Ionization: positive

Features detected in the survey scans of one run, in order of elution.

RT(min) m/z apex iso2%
45.44 554.7 2.3e5 -
45.44 470.3 2.3e5 -
45.44 697.6 2.3e5 -
45.44 620.7 2.3e5 -
45.44 699.6 2.2e5 -
45.44 701.5 2.1e5 -
45.44 597.5 2.0e5 -
45.44 744.7 1.9e5 -
45.44 795.6 1.9e5 -
45.44 793.1 1.9e5 -
45.48 523.6 3.6e5 -
45.48 1260.7 3.4e5 28
45.48 521.1 3.2e5 -
45.48 627.8 3.0e5 -
45.48 562.9 2.9e5 -
45.48 556.6 2.9e5 -
45.48 526.6 2.8e5 -
45.48 734.8 2.8e5 -
45.48 524.9 2.8e5 -
45.48 739.6 2.7e5 -
45.48 635.3 2.6e5 -
45.48 492.6 2.6e5 -
45.48 528.1 2.5e5 -
45.48 709.2 2.4e5 -
45.48 737.5 2.4e5 -
45.48 735.8 2.4e5 -
45.48 544.5 2.3e5 -
45.48 877.3 2.0e5 -
45.48 672.4 2.0e5 -
45.48 680.7 2.0e5 -
45.48 568.6 2.0e5 -
45.48 573.7 1.9e5 -
45.48 400.1 1.9e5 -
45.48 551.9 1.8e5 -
45.53 434.6 3.7e5 -
45.53 890.5 3.5e5 -
45.53 491.0 3.4e5 -
45.53 676.4 3.2e5 -
45.53 715.1 3.0e5 -
45.53 503.2 3.0e5 -
45.53 515.6 2.9e5 -
45.53 722.6 2.9e5 -
45.53 519.1 2.9e5 -
45.53 708.2 2.7e5 -
45.53 594.2 2.6e5 -
45.53 509.3 2.6e5 -
45.53 543.2 2.6e5 -
45.53 591.3 2.4e5 -
45.53 518.0 2.4e5 -
45.53 570.5 2.3e5 -
45.53 505.4 2.3e5 -
45.53 898.5 2.2e5 -
45.53 670.6 2.0e5 -
45.53 357.1 2.0e5 -
45.53 781.4 2.0e5 -
45.53 611.3 1.9e5 -
45.53 690.1 1.8e5 -
45.57 668.7 3.7e5 -
45.57 650.7 3.4e5 -
45.57 665.7 2.9e5 -
45.57 545.9 2.7e5 -
45.57 628.7 2.7e5 -
45.57 694.2 2.5e5 -
45.57 583.1 2.2e5 -
45.57 455.3 2.1e5 -
45.57 519.5 2.0e5 -
45.57 497.7 1.9e5 -
45.57 674.4 1.9e5 -
45.62 642.1 4.0e5 -
45.62 499.2 3.9e5 -
45.62 764.7 3.3e5 -
45.62 564.9 3.0e5 -
45.62 441.3 3.0e5 -
45.62 495.8 2.8e5 -
45.62 594.9 2.8e5 -
45.62 477.4 2.7e5 -
45.62 644.7 2.6e5 -
45.62 688.7 2.6e5 -
45.62 644.1 2.5e5 -
45.62 450.9 2.5e5 -
45.62 520.2 2.3e5 -
45.62 565.9 2.2e5 -
45.62 714.2 1.9e5 -
45.66 684.6 3.4e5 -
45.66 622.4 2.9e5 -
45.66 550.8 2.8e5 -
45.66 623.9 2.7e5 -
45.66 586.7 2.7e5 -
45.66 494.1 2.7e5 -
45.66 566.8 2.6e5 -
45.66 486.1 2.6e5 -
45.66 1003.6 2.5e5 -
45.66 718.1 2.4e5 -
45.66 525.7 2.4e5 -
45.66 467.0 2.3e5 -
45.66 759.1 2.2e5 -
45.66 465.1 2.2e5 -
45.66 578.2 2.1e5 -
45.66 527.1 2.1e5 -
45.66 506.9 2.1e5 -
45.66 770.5 2.1e5 -
45.70 666.6 3.0e5 -
45.70 558.3 2.9e5 -
45.70 675.3 2.8e5 -
45.70 548.7 2.3e5 -
45.70 671.2 2.2e5 -
45.70 794.0 2.2e5 -
45.70 661.7 2.2e5 -
45.70 532.9 2.1e5 -
45.70 497.2 2.1e5 -
45.70 442.5 2.0e5 -
45.70 800.8 1.9e5 -
45.74 689.6 3.4e5 -
45.74 542.5 3.3e5 -
45.74 785.7 3.3e5 -
45.74 707.5 3.3e5 -
45.74 483.0 3.0e5 -
45.74 509.8 3.0e5 -
45.74 695.0 2.8e5 -
45.74 538.1 2.3e5 -
45.74 687.5 2.2e5 -
45.74 643.5 2.1e5 -
45.74 571.2 2.1e5 -
45.74 702.1 2.0e5 -
45.74 743.4 2.0e5 -
45.74 552.8 1.9e5 -
45.74 653.3 1.9e5 -
45.78 692.6 4.0e5 -
45.78 540.6 3.6e5 -
45.78 496.4 3.1e5 -
45.78 683.9 3.1e5 -
45.78 478.9 2.7e5 -
45.78 705.1 2.6e5 -
45.78 749.7 2.3e5 -
45.78 712.9 2.3e5 -
45.78 681.5 2.2e5 -
45.78 472.9 2.2e5 -
45.78 725.2 2.2e5 -
45.78 444.7 2.2e5 -
45.78 651.4 2.1e5 -
45.78 831.7 2.0e5 -
45.78 624.7 2.0e5 -
45.78 680.3 1.9e5 -
45.78 720.1 1.9e5 -
45.78 858.7 1.9e5 -
45.83 618.8 3.4e5 -
45.83 693.8 3.3e5 -
45.83 579.6 3.1e5 -
45.83 635.6 3.0e5 -
45.83 517.5 2.9e5 -
45.83 533.6 2.9e5 -
45.83 685.7 2.9e5 -
45.83 547.5 2.9e5 -
45.83 516.3 2.8e5 -
45.83 550.1 2.8e5 -
45.83 676.7 2.7e5 -
45.83 529.8 2.7e5 -
45.83 605.6 2.6e5 -
45.83 576.6 2.5e5 -
45.83 474.5 2.4e5 -
45.83 636.6 2.2e5 -
45.83 639.2 2.2e5 -
45.83 691.9 2.2e5 -
45.83 682.9 2.1e5 -
45.83 766.4 2.0e5 -
45.83 596.6 1.9e5 -
45.83 572.3 1.9e5 -
45.83 719.8 1.9e5 -
45.83 589.9 1.9e5 -
45.83 480.8 1.8e5 -
45.87 692.8 3.8e5 -
45.87 477.0 3.3e5 -
45.87 541.0 2.8e5 -
45.87 458.3 2.8e5 -
45.87 537.1 2.8e5 -
45.87 708.0 2.6e5 -
45.87 475.8 2.4e5 -
45.87 700.1 2.4e5 -
45.87 744.0 2.3e5 -
45.87 522.5 2.3e5 -
45.87 589.2 2.2e5 -
45.87 480.1 2.1e5 -
45.87 609.7 2.0e5 -
45.87 715.4 2.0e5 -
45.87 471.2 2.0e5 -
45.87 460.2 1.9e5 -
45.92 501.1 4.0e5 -
45.92 674.8 3.5e5 -
45.92 531.7 3.2e5 -
45.92 526.7 2.8e5 -
45.92 740.3 2.8e5 -
45.92 544.9 2.8e5 -
45.92 732.1 2.7e5 -
45.92 452.5 2.6e5 -
45.92 707.0 2.6e5 -
45.92 487.1 2.5e5 -
45.92 762.0 2.5e5 -
45.92 488.8 2.5e5 -
45.92 567.5 2.4e5 -
45.92 535.1 2.3e5 -
